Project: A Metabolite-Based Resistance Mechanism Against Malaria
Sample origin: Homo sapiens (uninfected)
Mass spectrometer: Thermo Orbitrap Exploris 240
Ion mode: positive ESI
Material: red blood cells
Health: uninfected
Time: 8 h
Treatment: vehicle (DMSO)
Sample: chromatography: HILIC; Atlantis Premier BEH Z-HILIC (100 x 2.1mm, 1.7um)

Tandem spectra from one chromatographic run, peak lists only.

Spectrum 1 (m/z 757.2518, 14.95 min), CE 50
664.3464/770
655.3647/1000
654.3575/834

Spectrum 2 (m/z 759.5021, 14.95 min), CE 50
757.1553/1000
645.8705/643

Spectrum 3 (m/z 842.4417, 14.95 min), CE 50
842.4425/848
765.4300/602
654.3643/1000
425.2037/537

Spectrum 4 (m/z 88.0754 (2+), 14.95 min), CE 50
169.3390/88
88.0756/1000
81.9722/80
70.0651/550
60.9929/89
60.6814/89
60.5239/89
54.1627/85
43.0179/249

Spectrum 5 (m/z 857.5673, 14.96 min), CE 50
845.5020/921
789.9864/995
725.9313/817
661.4092/1000
576.8045/849
412.5429/830
405.6279/857

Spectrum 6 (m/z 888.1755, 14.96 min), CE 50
499.7395/235
421.2569/243
415.6843/232
186.0872/267
110.0715/1000

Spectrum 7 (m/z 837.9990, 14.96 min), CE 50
574.0197/437
302.6277/353
228.4355/500
173.3826/324
153.3401/329
111.5649/398
110.0717/1000
91.6605/340
89.1235/358

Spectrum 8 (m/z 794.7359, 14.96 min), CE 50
579.2663/874
228.4225/876
110.0714/1000
98.7657/683
96.0003/817

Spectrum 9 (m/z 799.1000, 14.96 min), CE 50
654.3722/1000
572.6589/833
471.3103/815

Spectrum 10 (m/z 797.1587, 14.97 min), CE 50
795.3790/412
792.4290/320
772.9349/588
767.4429/1000
749.4429/589
655.3687/362
654.3644/959
553.3120/497
524.2476/359
467.1909/338

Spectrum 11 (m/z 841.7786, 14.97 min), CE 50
768.4521/388
767.4375/814
749.4391/278
656.3615/343
655.3642/284
654.3597/1000
621.3528/284
553.3113/384
497.2154/323
467.1887/359

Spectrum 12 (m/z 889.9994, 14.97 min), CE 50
866.5170/584
797.4099/310
772.4301/496
768.4382/390
767.4493/1000
735.0599/387
654.3590/827
646.8539/308
546.2574/432
445.2047/578

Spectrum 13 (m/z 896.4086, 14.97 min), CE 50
440.1466/1000

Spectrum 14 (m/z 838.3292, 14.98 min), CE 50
192.5918/447
166.5597/462
129.1021/635
110.0718/1000

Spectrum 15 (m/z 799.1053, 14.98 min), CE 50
767.4484/1000
654.3668/889
624.4034/832
450.4148/734

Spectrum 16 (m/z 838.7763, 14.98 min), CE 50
693.1482/356
560.1682/296
533.5792/314
129.1025/372
120.0805/535
110.0715/1000

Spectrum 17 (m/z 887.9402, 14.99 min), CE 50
448.3005/280
243.8774/280
142.0563/321
120.0806/441
110.0714/1000

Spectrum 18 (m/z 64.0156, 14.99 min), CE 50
56.6291/1000
43.5090/969

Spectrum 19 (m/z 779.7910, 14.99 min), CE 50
457.8523/1000

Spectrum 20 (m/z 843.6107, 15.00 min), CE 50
767.4451/713
708.3630/524
654.3518/1000

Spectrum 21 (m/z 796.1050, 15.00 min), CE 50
683.7677/949
536.9813/1000

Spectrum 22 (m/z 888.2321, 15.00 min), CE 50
668.2614/378
400.3677/351
357.0304/354
239.9353/318
129.1031/750
120.0812/550
110.0717/1000

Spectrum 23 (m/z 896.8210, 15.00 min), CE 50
681.0060/827
629.3007/1000
477.2511/862
442.0117/824

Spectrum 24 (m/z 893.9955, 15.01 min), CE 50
767.4395/940
716.4696/753
654.3554/1000

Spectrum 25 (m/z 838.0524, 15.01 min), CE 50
458.2623/424
371.2816/384
280.2422/401
110.0714/1000

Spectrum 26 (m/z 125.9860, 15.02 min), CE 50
108.0446/1000
94.1335/337
92.8328/295
84.9598/751
79.8016/294
75.1887/328
65.5546/345

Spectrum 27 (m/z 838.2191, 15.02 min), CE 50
131.4993/576
129.1024/505
120.0806/573
110.5349/437
110.0711/1000
108.6351/415

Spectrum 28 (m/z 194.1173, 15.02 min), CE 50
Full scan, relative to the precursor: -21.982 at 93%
194.1179/539
135.0438/1000
107.0496/256
58.0653/247
48.9653/153

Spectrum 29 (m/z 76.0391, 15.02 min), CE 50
76.0395/1000
50.9436/418
43.6978/397
40.3780/411

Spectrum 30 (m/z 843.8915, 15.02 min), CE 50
654.3569/1000
483.0107/636

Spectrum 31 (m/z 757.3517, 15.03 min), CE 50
655.3632/683
654.3525/1000
553.3123/748

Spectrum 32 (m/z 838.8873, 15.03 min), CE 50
276.3692/241
270.5560/280
256.3391/223
199.7129/252
166.6654/202
129.1027/389
110.0716/1000

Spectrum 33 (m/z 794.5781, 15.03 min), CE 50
163.0826/714
110.0716/1000
90.9780/815
86.0964/764

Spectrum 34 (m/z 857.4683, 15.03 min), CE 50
797.5604/932
789.9711/1000

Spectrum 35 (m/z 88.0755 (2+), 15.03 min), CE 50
165.1136/80
154.2107/85
88.0756/1000
70.0650/511
45.9088/91
44.3514/92
43.0179/196

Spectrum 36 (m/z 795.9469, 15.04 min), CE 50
681.5451/421
319.3489/367
204.9558/372
120.0809/400
110.0714/1000
104.1268/326
86.0965/554
84.0809/880

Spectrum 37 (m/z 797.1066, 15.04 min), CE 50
768.4542/350
767.4470/902
655.3606/451
654.3571/1000
637.3347/328
553.3084/377
538.2217/353
524.2479/538
479.2685/321
467.1848/540

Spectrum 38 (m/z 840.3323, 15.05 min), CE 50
817.6491/1000
723.9393/799

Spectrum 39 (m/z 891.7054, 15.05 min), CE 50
654.3563/1000
558.2921/535

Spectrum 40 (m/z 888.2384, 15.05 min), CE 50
578.3054/302
562.5145/345
429.2224/290
120.0806/321
110.0715/1000
103.1251/268

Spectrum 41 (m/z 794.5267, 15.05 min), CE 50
450.4636/390
183.9311/374
110.0716/1000
84.0806/564

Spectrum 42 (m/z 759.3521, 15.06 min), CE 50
3547.1223/625
978.5262/605
942.5528/556
759.9151/749
759.4827/1000
759.1498/741

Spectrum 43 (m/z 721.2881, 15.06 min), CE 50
682.3562/1000

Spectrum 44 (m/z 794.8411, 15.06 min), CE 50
492.5316/1000
296.1862/882
255.1864/933
110.0722/918

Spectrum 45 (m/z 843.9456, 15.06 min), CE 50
654.3528/1000
553.3018/951
423.1909/960

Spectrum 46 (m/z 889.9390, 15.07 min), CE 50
768.4435/402
767.4470/1000
749.4460/438
654.3575/495
637.3232/384
553.3176/566
431.5247/424
425.2275/407

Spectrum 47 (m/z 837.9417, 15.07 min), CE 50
812.3664/561
737.8326/500
206.0967/521
129.1021/637
110.0713/1000

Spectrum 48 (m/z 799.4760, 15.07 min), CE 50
767.4395/1000
492.9206/861
465.1924/747

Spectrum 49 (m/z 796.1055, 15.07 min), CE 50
2741.3723/945
2033.8491/892
858.3130/896
829.8563/802
827.6313/1000

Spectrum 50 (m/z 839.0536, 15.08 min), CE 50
704.2006/264
416.3813/233
302.9386/192
129.1030/221
120.0812/433
110.0713/1000
93.0199/207

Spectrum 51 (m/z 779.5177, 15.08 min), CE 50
748.1880/930
492.3953/1000
424.8161/824

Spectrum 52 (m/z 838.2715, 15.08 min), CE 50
206.1941/465
120.0819/506
115.1132/592
110.0715/1000
94.9100/429

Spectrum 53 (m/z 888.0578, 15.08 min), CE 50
409.7444/358
308.9412/287
296.1717/284
120.0809/341
110.0712/1000

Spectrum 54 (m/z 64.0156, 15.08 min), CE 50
49.7083/1000

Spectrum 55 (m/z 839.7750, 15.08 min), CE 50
198.6497/206
175.1806/203
129.1023/309
110.0712/1000

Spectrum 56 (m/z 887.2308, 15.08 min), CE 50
657.0444/448
225.0045/449
168.8827/373
120.0807/516
110.0719/1000

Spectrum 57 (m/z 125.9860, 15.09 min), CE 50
108.0448/1000
84.9600/625
77.8909/255
65.0681/267
43.9760/274

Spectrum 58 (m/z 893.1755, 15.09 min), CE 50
866.5191/640
767.4393/789
654.3586/1000

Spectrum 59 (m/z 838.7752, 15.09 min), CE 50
836.3875/1000

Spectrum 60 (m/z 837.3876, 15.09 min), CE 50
375.8143/236
194.0552/176
147.0258/186
124.1487/199
120.0812/193
110.0711/1000

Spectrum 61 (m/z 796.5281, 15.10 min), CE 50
788.4116/479
767.4523/1000
654.3605/799
562.1497/479
553.3084/766
476.2655/514

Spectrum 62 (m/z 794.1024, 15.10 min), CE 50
517.3945/691
322.1843/782
231.0934/757
86.0965/921
84.0807/1000

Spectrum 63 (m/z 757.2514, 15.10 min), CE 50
673.8727/457
655.3752/732
654.3565/1000
412.2317/409
400.1668/629

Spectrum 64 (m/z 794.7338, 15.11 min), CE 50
215.8560/576
181.4387/608
141.6676/707
116.7469/617
110.0711/1000

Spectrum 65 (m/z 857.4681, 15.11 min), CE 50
854.0286/1000
853.8185/932
851.1757/811
786.2145/811
645.5793/781
611.7998/854
592.8169/884
483.4418/875
466.8033/945
448.9135/891

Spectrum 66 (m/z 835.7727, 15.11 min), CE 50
787.5829/336
397.7906/305
353.7322/281
265.1152/333
129.1031/378
120.0811/292
115.0888/289
114.8831/296
112.0554/287
110.0714/1000

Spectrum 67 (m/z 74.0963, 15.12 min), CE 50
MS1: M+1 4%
74.0964/1000
46.0651/104

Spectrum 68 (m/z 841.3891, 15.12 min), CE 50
820.4840/399
813.4277/445
772.4261/494
768.4478/364
767.4426/1000
693.3809/496
654.3585/985
637.3344/436
553.3109/585
467.1895/388

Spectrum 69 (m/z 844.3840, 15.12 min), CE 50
535.2087/1000

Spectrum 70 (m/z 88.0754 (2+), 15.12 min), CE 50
162.9953/78
136.9664/82
88.0755/1000
77.8388/97
71.0487/92
70.0651/437
66.1389/81
64.1887/70
43.0178/216

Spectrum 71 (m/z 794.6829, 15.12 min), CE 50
486.3935/860
400.2700/856
191.1177/1000
145.9608/760

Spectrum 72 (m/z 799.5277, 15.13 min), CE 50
506.8100/632
480.6188/685
467.1900/1000

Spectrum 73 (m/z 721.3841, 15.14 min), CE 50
1120.6904/1000
790.0585/934

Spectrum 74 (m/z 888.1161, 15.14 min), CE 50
631.0026/228
157.9595/238
120.0810/420
110.0715/1000

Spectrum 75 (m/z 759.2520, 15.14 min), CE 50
993.3162/799
962.4993/982
772.4402/843
759.5075/1000
759.3010/992

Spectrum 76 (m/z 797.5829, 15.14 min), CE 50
793.3813/377
772.9243/343
772.4326/432
767.4465/725
742.4251/299
732.4087/293
655.3658/331
654.3604/1000
637.3359/439
553.3105/427

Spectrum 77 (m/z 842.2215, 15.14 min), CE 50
819.5906/647
767.4387/1000
661.3687/555
654.3602/843
636.8517/604
453.2195/575

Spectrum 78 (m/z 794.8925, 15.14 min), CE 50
409.1615/870
207.1524/1000
167.8947/860
137.9028/876

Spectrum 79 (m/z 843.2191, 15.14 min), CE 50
654.3577/1000

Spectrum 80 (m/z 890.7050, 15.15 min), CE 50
866.5096/505
820.4835/353
772.4272/404
768.4490/554
767.4409/1000
655.3628/441
654.3572/903
637.3348/380
553.3120/446
467.1898/353

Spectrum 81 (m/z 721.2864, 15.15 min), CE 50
654.3505/1000
606.6335/823
494.0828/965

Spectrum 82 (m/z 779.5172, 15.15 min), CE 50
3658.4827/1000
1178.8961/885

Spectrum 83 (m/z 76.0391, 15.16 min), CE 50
76.0395/1000
59.6996/597
45.1756/567
43.9044/576
41.5293/478

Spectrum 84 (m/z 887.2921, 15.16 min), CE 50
827.7023/314
324.2802/277
287.2334/318
142.9296/332
129.1024/291
120.0804/405
110.0714/1000

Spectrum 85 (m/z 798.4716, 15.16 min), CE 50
691.0344/1000
473.1065/966

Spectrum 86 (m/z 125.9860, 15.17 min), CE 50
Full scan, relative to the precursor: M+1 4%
117.1460/284
108.0444/1000
84.9601/781
80.0500/339

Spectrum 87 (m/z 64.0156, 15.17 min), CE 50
62.5059/958
55.9937/1000
45.3798/957
44.5414/988
40.9648/963
40.7049/988

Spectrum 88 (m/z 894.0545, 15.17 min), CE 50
890.5836/1000
553.3087/718

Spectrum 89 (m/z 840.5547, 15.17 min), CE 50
767.4421/529
749.4360/436
737.3763/363
707.0308/351
654.3627/1000
637.3405/539
553.3082/407
524.2444/274
400.1616/341

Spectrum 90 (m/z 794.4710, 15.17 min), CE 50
792.6636/452
601.9451/396
522.1210/408
483.4772/403
184.8946/421
110.0711/792
86.0960/462
84.0808/1000

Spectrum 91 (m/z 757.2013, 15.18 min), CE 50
700.1330/438
655.3695/548
654.3579/1000
607.3363/557
553.3112/645
489.7268/399
458.3800/390
432.2252/459

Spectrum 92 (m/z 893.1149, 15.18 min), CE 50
866.4917/850
767.4464/998
654.3589/1000
593.3448/814

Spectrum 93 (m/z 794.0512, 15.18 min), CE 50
450.5744/633
265.8745/778
154.4560/698
110.0713/891
103.7692/616
90.2044/693
84.0804/1000

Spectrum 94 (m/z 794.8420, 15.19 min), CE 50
464.8112/700
110.0715/1000
88.9298/623
84.0809/956

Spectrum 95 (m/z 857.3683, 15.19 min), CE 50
854.0043/974
851.6938/1000
661.9178/752
526.9870/845

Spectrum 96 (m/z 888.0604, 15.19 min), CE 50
626.9937/311
288.2729/258
274.1096/256
129.1030/428
120.0809/385
110.0712/1000
96.0655/329

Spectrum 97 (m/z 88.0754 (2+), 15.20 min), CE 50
153.3776/93
136.4675/87
132.3986/100
121.2410/85
95.6919/100
88.0757/1000
73.4100/93
70.0650/553
43.0541/136
43.0179/219

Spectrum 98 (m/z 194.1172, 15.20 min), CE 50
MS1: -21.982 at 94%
194.1177/662
135.0438/1000
107.0496/346
94.9510/162
58.0652/347

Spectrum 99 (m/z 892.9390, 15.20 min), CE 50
827.3701/829
655.3530/945
654.3721/1000
478.1245/799
430.9982/794

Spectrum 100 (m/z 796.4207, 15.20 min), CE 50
774.6255/756
772.4236/741
767.4456/1000
654.3630/907
623.3412/695
615.7617/642

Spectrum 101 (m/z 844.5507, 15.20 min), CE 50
800.4552/1000
673.7317/786
620.8671/703
424.4564/758

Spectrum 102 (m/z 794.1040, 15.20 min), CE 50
750.3353/396
256.1142/440
110.0713/1000
102.0530/427
94.0966/432

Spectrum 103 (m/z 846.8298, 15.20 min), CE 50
815.5591/1000
454.6926/871
424.2597/908

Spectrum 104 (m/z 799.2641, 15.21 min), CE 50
767.4451/1000
560.8178/741
441.1622/755

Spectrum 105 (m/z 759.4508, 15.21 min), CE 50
757.2568/1000
706.4203/547

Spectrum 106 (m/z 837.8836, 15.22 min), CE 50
546.6920/579
375.9135/498
212.9361/463
123.9636/442
122.9117/452
110.0710/1000

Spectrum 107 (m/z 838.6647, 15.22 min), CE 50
129.1026/333
120.0806/363
110.0713/1000

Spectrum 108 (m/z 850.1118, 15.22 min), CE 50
1782.6852/736
1044.0826/1000

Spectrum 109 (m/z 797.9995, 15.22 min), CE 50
654.3678/991
552.3304/1000

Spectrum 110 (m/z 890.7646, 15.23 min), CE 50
866.5109/493
772.4228/314
768.4466/363
767.4400/944
655.3641/378
654.3590/1000
553.3087/440
524.2485/276
467.1892/342
445.2067/292

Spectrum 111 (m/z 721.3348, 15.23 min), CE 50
2807.5486/865
2545.8281/1000
2031.7705/755
1141.1881/861

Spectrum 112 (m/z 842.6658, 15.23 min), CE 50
820.4929/1000
654.3510/963
514.0082/692
476.7189/686

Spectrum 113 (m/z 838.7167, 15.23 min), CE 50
707.3516/276
701.1055/281
423.4980/318
310.3318/294
129.1025/396
120.0808/619
110.0716/1000
99.8722/275
96.1042/253
91.0542/281

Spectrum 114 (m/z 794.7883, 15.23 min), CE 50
551.1324/837
228.4216/1000
110.0719/781
86.0964/667

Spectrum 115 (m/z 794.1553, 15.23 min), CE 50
714.5323/719
274.8403/746
271.3413/706
110.0715/949
86.0963/742
84.0807/1000

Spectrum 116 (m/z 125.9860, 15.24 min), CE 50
108.0446/1000
91.1353/324
84.9601/541
62.5332/321
48.5699/381

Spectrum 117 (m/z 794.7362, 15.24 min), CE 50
705.3007/739
151.8391/858
110.0709/1000
84.0448/734

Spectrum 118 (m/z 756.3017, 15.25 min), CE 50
621.9672/417
120.0806/495
111.0265/431
110.0716/1000
86.0968/589
84.0807/607
